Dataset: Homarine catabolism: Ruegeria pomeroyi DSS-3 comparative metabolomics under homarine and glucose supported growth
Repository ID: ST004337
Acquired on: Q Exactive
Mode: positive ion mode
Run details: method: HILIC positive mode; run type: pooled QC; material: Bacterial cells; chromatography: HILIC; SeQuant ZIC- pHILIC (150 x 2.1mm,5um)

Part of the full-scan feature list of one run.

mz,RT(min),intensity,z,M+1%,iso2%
62.982,16.50,7.1e4,-,-,-
144.927,16.56,1.1e5,-,-,-
111.069,16.62,5.9e4,-,-,-
857.269,16.65,2.7e4,1,53,-
111.069,16.67,6.0e4,-,-,-
168.946,16.68,2.8e4,-,-,-
136.950,16.72,2.1e4,-,-,-
202.921,16.73,5.1e4,-,-,-
111.069,16.74,6.3e4,-,-,-
111.069,16.79,6.2e4,-,-,-
234.918,16.83,2.1e4,-,-,-
136.950,16.87,2.3e4,-,-,-
111.069,16.87,6.6e4,-,-,-
138.091,16.87,4.9e4,-,-,-
654.225,16.88,2.0e4,-,-,-
126.103,16.91,9.2e4,-,-,-
113.071,16.91,7.9e4,-,-,-
115.087,16.91,7.0e4,-,-,-
136.062,16.91,7.0e4,1,8,24
262.888,16.91,6.3e4,-,-,-
129.102,16.91,6.1e4,-,-,-
111.056,16.91,5.0e4,-,-,-
109.076,16.91,4.9e4,-,-,-
113.108,16.91,4.6e4,-,-,-
124.087,16.91,4.4e4,-,-,-
140.082,16.91,4.1e4,-,-,-
112.087,16.91,3.5e4,-,-,-
122.071,16.91,3.5e4,-,-,-
123.055,16.91,3.3e4,-,-,-
145.097,16.91,3.3e4,-,-,-
129.066,16.91,2.8e4,-,-,-
156.113,16.91,2.8e4,-,-,-
125.071,16.91,2.8e4,-,-,-
143.081,16.91,2.6e4,-,-,-
170.129,16.91,2.4e4,-,-,-
218.975,16.91,2.1e4,-,-,-
156.990,16.91,2.0e4,-,-,-
127.050,16.91,1.9e4,-,-,-
69.045,16.92,1.5e5,-,-,-
103.087,16.92,1.5e5,-,-,-
75.056,16.92,1.4e5,-,-,-
85.077,16.92,1.1e5,-,-,-
89.071,16.92,1.1e5,-,-,-
117.066,16.92,8.8e4,-,-,-
76.076,16.92,8.2e4,-,-,-
117.102,16.92,8.0e4,-,-,-
98.072,16.92,7.5e4,-,-,-
89.035,16.92,6.8e4,-,-,-
180.109,16.92,6.6e4,-,-,-
148.060,16.92,6.5e4,-,-,-
99.056,16.92,6.4e4,-,-,-
127.087,16.92,6.3e4,-,-,-
102.066,16.92,5.8e4,-,-,-
117.114,16.92,5.0e4,-,-,-
99.092,16.92,4.7e4,-,-,-
91.051,16.92,4.6e4,-,-,-
131.081,16.92,4.0e4,-,-,-
100.051,16.92,4.0e4,-,-,-
114.066,16.92,3.7e4,-,-,-
126.066,16.92,3.5e4,-,-,-
128.082,16.92,3.3e4,-,-,-
146.092,16.92,3.1e4,-,-,-
119.082,16.92,3.1e4,-,-,-
103.050,16.92,2.7e4,-,-,-
161.092,16.92,2.7e4,-,-,-
147.076,16.92,2.4e4,-,-,-
92.071,16.92,2.3e4,-,-,-
88.051,16.92,2.2e4,-,-,-
85.040,16.92,1.9e4,-,-,-
218.150,16.94,9.8e4,-,-,-
204.134,16.94,2.5e4,-,-,-
138.091,16.95,4.5e4,-,-,-
240.132,16.99,2.1e4,-,-,-
91.030,17.00,2.8e4,-,-,-
155.118,17.03,2.9e4,-,-,-
138.091,17.04,4.7e4,1,13,-
111.069,17.25,7.9e4,-,-,-
133.097,17.27,8.3e4,-,-,-
116.071,17.30,5.3e4,-,-,-
111.069,17.31,8.0e4,-,-,-
111.069,17.34,8.4e4,-,-,-
111.069,17.41,8.6e4,-,-,-
141.113,17.48,4.8e4,-,-,-
111.069,17.49,8.5e4,-,-,-
105.111,17.52,1.9e4,-,-,-
111.069,17.64,9.3e4,-,-,-
111.069,17.73,9.0e4,-,-,-
111.069,17.79,9.1e4,-,-,-
80.050,17.83,5.5e4,-,-,-
111.069,17.84,9.3e4,-,-,-
158.077,17.85,2.5e4,-,-,-
60.058,17.86,7.0e4,-,-,-
111.069,17.87,9.1e4,-,-,-
400.887,17.97,5.1e4,-,-,-
111.069,18.05,8.9e4,-,-,-
474.893,18.11,2.0e4,-,-,-
100.076,18.12,8.5e4,-,-,-
156.077,18.13,4.6e4,-,-,-
100.112,18.15,6.0e4,1,6,-
322.910,18.16,2.7e4,-,-,-
123.117,18.17,1.9e4,-,-,-
111.069,18.22,9.5e4,-,-,-
95.069,18.23,2.9e4,-,-,-
95.050,18.24,4.6e4,-,-,-
75.100,18.24,4.3e4,-,-,-
80.050,18.32,5.5e4,-,-,-
396.916,18.37,3.7e4,-,-,-
391.960,18.44,4.2e4,-,-,-
80.050,18.49,4.8e4,-,-,-
75.056,18.62,1.6e5,-,-,-
69.045,18.62,1.4e5,-,-,-
85.077,18.62,1.2e5,-,-,-
73.077,18.62,1.2e5,-,-,-
142.938,18.62,1.1e5,-,-,-
126.103,18.62,1.0e5,-,-,-
115.087,18.62,1.0e5,-,-,-
117.102,18.62,9.8e4,-,-,-
164.920,18.62,9.4e4,-,-,-
89.071,18.62,9.3e4,-,-,-
98.072,18.62,9.1e4,-,-,-
89.035,18.62,9.1e4,-,-,-
117.066,18.62,8.7e4,-,-,-
113.071,18.62,8.5e4,-,-,-
127.087,18.62,7.4e4,-,-,-
129.102,18.62,7.4e4,-,-,-
76.076,18.62,7.1e4,-,-,-
99.092,18.62,6.5e4,-,-,-
99.056,18.62,6.3e4,-,-,-
131.082,18.62,6.0e4,-,-,-
113.108,18.62,6.0e4,-,-,-
124.087,18.62,5.1e4,-,-,-
140.082,18.62,4.7e4,-,-,-
91.051,18.62,4.7e4,-,-,-
100.051,18.62,4.6e4,-,-,-
112.087,18.62,4.4e4,-,-,-
109.076,18.62,4.1e4,-,-,-
126.066,18.62,4.0e4,-,-,-
122.071,18.62,3.4e4,-,-,-
260.001,18.62,3.1e4,-,-,-
125.071,18.62,3.0e4,-,-,-
129.066,18.62,3.0e4,-,-,-
133.097,18.62,3.0e4,-,-,-
156.990,18.62,2.8e4,-,-,-
103.051,18.62,2.8e4,-,-,-
102.034,18.62,2.8e4,-,-,-
367.094,18.62,2.6e4,-,-,-
127.050,18.62,2.6e4,-,-,-
88.051,18.62,2.4e4,-,-,-
240.956,18.62,2.1e4,-,-,-
131.118,18.62,2.1e4,-,-,-
161.092,18.62,2.1e4,-,-,-
218.975,18.62,2.1e4,-,-,-
150.102,18.62,2.1e4,-,-,-
170.129,18.62,2.0e4,-,-,-
92.071,18.62,1.9e4,-,-,-
180.109,18.63,1.1e5,-,-,-
176.139,18.63,9.5e4,-,-,-
117.114,18.63,9.3e4,-,-,-
148.060,18.63,5.7e4,-,-,-
102.067,18.63,5.6e4,-,-,-
114.066,18.63,3.6e4,-,-,-
60.058,18.88,7.7e4,-,-,-
111.069,18.90,7.3e4,-,-,-
88.076,18.94,7.6e4,-,-,-
269.125,19.10,3.9e4,-,-,-
80.050,19.15,6.8e4,1,6,-
136.112,19.41,7.3e4,-,-,-
111.069,19.47,6.2e4,-,-,-
60.058,19.50,7.5e4,-,-,-
101.071,19.51,5.2e4,-,-,-
130.086,19.56,6.6e4,-,-,-
147.113,19.58,1.1e5,-,-,-
60.058,19.62,6.8e4,-,-,-
84.081,19.62,5.3e4,-,-,-
101.071,19.64,4.7e4,-,-,-
102.092,19.67,4.6e4,-,-,-
60.058,19.70,7.5e4,-,-,-
60.058,19.73,6.9e4,-,-,-
60.058,19.76,7.0e4,-,-,-
60.058,19.85,7.5e4,-,-,-
60.058,19.88,6.7e4,-,-,-
102.128,19.89,5.2e4,-,-,-
77.043,19.90,6.4e4,-,-,-
100.076,19.92,8.6e4,-,-,-
60.058,19.92,6.3e4,-,-,-
60.058,19.94,6.7e4,-,-,-
141.113,19.95,3.8e4,-,-,-
141.113,20.02,3.9e4,-,-,-
111.069,20.05,6.3e4,-,-,-
141.113,20.10,1.1e5,-,-,-
117.114,20.10,5.9e4,-,-,-
69.045,20.10,5.8e4,-,-,-
73.077,20.10,5.5e4,-,-,-
103.087,20.10,5.4e4,-,-,-
180.109,20.10,5.2e4,-,-,-
97.076,20.10,4.6e4,-,-,-
85.077,20.10,4.4e4,-,-,-
89.071,20.10,4.3e4,-,-,-
111.092,20.10,4.2e4,-,-,-
117.102,20.10,3.3e4,-,-,-
102.067,20.10,2.9e4,-,-,-
286.249,20.10,2.9e4,-,-,-
115.087,20.10,2.9e4,-,-,-
76.076,20.10,2.8e4,-,-,-
117.066,20.10,2.2e4,-,-,-
60.058,20.16,6.6e4,-,-,-
60.058,20.29,7.2e4,-,-,-
138.105,20.34,5.3e4,-,-,-
141.113,20.35,9.2e4,-,-,-
103.087,20.35,5.2e4,-,-,-
73.077,20.35,4.5e4,-,-,-
69.045,20.35,4.1e4,-,-,-
76.076,20.35,2.7e4,-,-,-
117.066,20.35,2.3e4,-,-,-
117.102,20.35,2.2e4,-,-,-
75.076,20.36,2.3e4,-,-,-
60.058,20.37,7.3e4,-,-,-
87.092,20.38,4.1e4,-,-,-
60.058,20.42,6.7e4,-,-,-
60.058,20.46,8.4e4,-,-,-
176.122,20.53,7.1e4,-,-,-
75.076,20.54,7.0e4,-,-,-
120.095,20.54,3.4e4,-,-,-
60.058,20.55,9.0e4,-,-,-
80.050,20.56,6.6e4,-,-,-
60.058,20.57,9.2e4,-,-,-
167.103,20.61,3.9e4,-,-,-
60.058,20.62,1.6e5,-,-,-
101.071,20.62,1.4e5,-,-,-
141.113,20.62,1.3e5,-,-,-
103.087,20.62,1.2e5,-,-,-
75.056,20.62,1.0e5,-,-,-
130.097,20.62,9.2e4,-,-,-
94.066,20.62,9.1e4,-,-,-
126.103,20.62,9.0e4,-,-,-
117.102,20.62,8.8e4,-,-,-
115.087,20.62,8.2e4,-,-,-
113.071,20.62,6.9e4,-,-,-
127.087,20.62,6.7e4,-,-,-
129.102,20.62,6.4e4,-,-,-
98.072,20.62,6.2e4,-,-,-
109.076,20.62,5.9e4,-,-,-
164.920,20.62,5.9e4,-,-,-
85.077,20.62,5.2e4,-,-,-
138.091,20.62,5.1e4,-,-,-
117.066,20.62,5.1e4,-,-,-
113.108,20.62,5.0e4,-,-,-
124.087,20.62,4.8e4,-,-,-
140.082,20.62,3.9e4,-,-,-
100.051,20.62,3.8e4,-,-,-
125.071,20.62,3.7e4,-,-,-
122.071,20.62,3.6e4,-,-,-
131.081,20.62,3.5e4,-,-,-
127.098,20.62,3.5e4,-,-,-
114.066,20.62,3.4e4,-,-,-
69.045,20.62,3.3e4,-,-,-
101.108,20.62,3.3e4,-,-,-
70.066,20.62,3.3e4,-,-,-
99.092,20.62,3.3e4,-,-,-
89.035,20.62,3.2e4,-,-,-
112.087,20.62,3.1e4,-,-,-
128.082,20.62,3.1e4,-,-,-
126.066,20.62,3.0e4,-,-,-
104.107,20.62,2.9e4,-,-,-
156.991,20.62,2.9e4,-,-,-
367.094,20.62,2.8e4,-,-,-
158.092,20.62,2.3e4,-,-,-
129.066,20.62,2.3e4,-,-,-
150.102,20.62,1.9e4,-,-,-
120.095,20.63,4.5e4,-,-,-
60.058,20.64,1.0e5,-,-,-
207.109,20.64,5.8e4,-,-,-
75.100,20.64,4.6e4,-,-,-
136.103,20.65,1.5e5,-,-,-
88.076,20.65,8.5e4,-,-,-
136.112,20.65,6.8e4,-,-,-
119.069,20.65,5.7e4,-,-,-
64.016,20.65,3.9e4,-,-,-
100.076,20.66,8.8e4,-,-,-
137.984,20.67,8.4e4,-,-,-
80.050,20.67,7.5e4,1,7,-
84.064,20.67,4.8e4,-,-,-
184.130,20.67,6.7e4,-,-,-
122.085,20.67,3.0e4,-,-,-
75.076,20.68,8.4e4,-,-,-
187.131,20.68,2.4e4,-,-,-
183.112,20.69,2.0e4,-,-,-
127.098,20.70,3.2e4,-,-,-
112.112,20.70,4.1e4,-,-,-
229.091,20.70,2.0e4,-,-,-
60.058,20.71,9.4e4,-,-,-
92.037,20.74,1.2e5,-,-,-
77.043,20.83,4.4e4,-,-,-
60.058,20.84,8.0e4,-,-,-
62.061,20.90,1.2e5,-,-,-
92.037,21.01,1.2e5,-,-,-
62.061,21.05,1.1e5,-,-,-
111.069,21.09,5.0e4,-,-,-
136.950,21.12,2.6e4,-,-,-
102.128,21.19,7.7e4,-,-,-
100.076,21.30,7.8e4,-,-,-
100.076,21.39,7.6e4,-,-,-
111.069,21.39,4.2e4,-,-,-
111.069,21.43,4.5e4,-,-,-
181.939,21.43,3.0e4,-,-,-
95.050,21.56,6.9e4,-,-,-
62.061,21.58,1.0e5,-,-,-
100.076,21.58,8.5e4,-,-,-
101.071,21.58,6.9e4,-,-,-
141.113,21.60,3.9e4,-,-,-
75.056,21.61,9.3e4,-,-,-
95.050,21.65,7.9e4,-,-,-
100.076,21.70,8.3e4,-,-,-
95.050,21.72,7.6e4,-,-,-
136.950,21.77,2.8e4,-,-,-
100.076,21.81,8.1e4,-,-,-
102.128,21.81,4.4e4,-,-,-
141.113,21.94,3.4e4,-,-,-
136.950,22.00,3.0e4,-,-,-
111.069,22.01,3.8e4,-,-,-
101.071,22.03,6.3e4,-,-,-
87.092,22.09,3.9e4,-,-,-
95.050,22.10,7.3e4,-,-,-
62.982,22.10,8.1e4,-,-,-
100.076,22.13,8.1e4,-,-,-
141.113,22.13,4.0e4,-,-,-
102.128,22.13,4.7e4,-,-,-
95.050,22.16,7.3e4,-,-,-
92.037,22.20,9.1e4,-,-,-
92.037,22.27,8.9e4,-,-,-
223.096,22.29,7.0e4,-,-,-
256.101,22.33,2.2e4,-,-,-
111.069,22.49,3.2e4,-,-,-
92.037,22.51,9.2e4,-,-,-
80.050,22.56,7.7e4,-,-,-
100.112,22.56,3.5e4,-,-,-
75.056,22.56,9.8e4,-,-,-
62.061,22.58,9.0e4,-,-,-
102.128,22.58,5.6e4,-,-,-
60.058,22.78,7.2e4,-,-,-
141.113,22.87,3.8e4,-,-,-
75.100,22.92,3.9e4,-,-,-
60.058,22.94,6.3e4,1,12,-
60.058,22.97,6.4e4,-,-,-
123.117,23.01,1.9e4,-,-,-
78.956,23.02,3.8e4,-,-,-
166.064,23.03,3.3e4,-,-,-
96.958,23.03,8.7e4,-,-,-
212.986,23.06,3.7e4,-,-,-
203.956,23.06,1.1e5,-,-,-
221.017,23.09,2.5e4,-,-,-
218.984,23.13,3.7e4,-,-,-
297.960,23.14,3.4e4,-,-,-
144.927,23.15,1.0e5,-,-,-
136.950,23.15,6.5e4,-,-,-
217.950,23.16,3.8e4,-,-,-
239.932,23.17,2.2e4,-,-,-
164.930,23.18,3.5e4,-,-,-
304.937,23.22,4.6e4,-,-,-
96.958,23.23,1.0e5,-,-,-
122.006,23.26,4.0e4,-,-,-
168.946,23.26,3.2e4,-,-,-
92.037,23.27,3.5e4,-,-,-
219.983,23.31,1.9e4,-,-,-
123.117,23.34,2.0e4,-,-,-
197.009,23.35,3.0e4,-,-,-
182.023,23.36,4.3e4,-,-,-
62.982,23.36,8.9e4,-,-,-
92.037,23.37,2.8e4,-,-,-
165.067,23.37,2.3e4,-,-,-
102.092,23.38,4.4e4,-,-,-
74.061,23.39,1.4e5,-,-,-
197.017,23.39,6.4e4,-,-,-
88.076,23.40,8.8e4,-,-,-
418.893,23.40,2.4e4,-,-,-
123.117,23.40,2.0e4,-,-,-
123.117,23.42,2.2e4,-,-,-
124.087,23.43,2.7e4,-,-,-
142.948,23.44,4.9e4,-,-,-
375.937,23.44,3.3e4,1,22,-
123.055,23.45,3.5e4,-,-,-
220.925,23.47,2.6e4,-,-,-
378.900,23.48,2.8e4,-,-,-
123.117,23.49,2.2e4,-,-,-
351.937,23.52,3.6e4,-,-,-
123.117,23.52,2.2e4,-,-,-
181.939,23.53,3.5e4,-,-,-
116.002,23.54,1.1e5,-,-,-
452.881,23.55,2.6e4,-,-,-
274.994,23.55,2.5e4,-,-,-
122.547,23.55,2.1e4,-,-,-
123.117,23.56,2.3e4,-,-,-
453.902,23.56,2.5e4,-,-,-
374.903,23.62,3.1e4,-,-,-
120.024,23.63,7.4e4,-,-,-
198.001,23.63,5.9e4,-,-,-
346.982,23.65,2.5e4,-,-,-
123.117,23.66,2.6e4,-,-,-
311.945,23.68,2.3e4,-,-,-
125.038,23.68,3.4e4,-,-,-
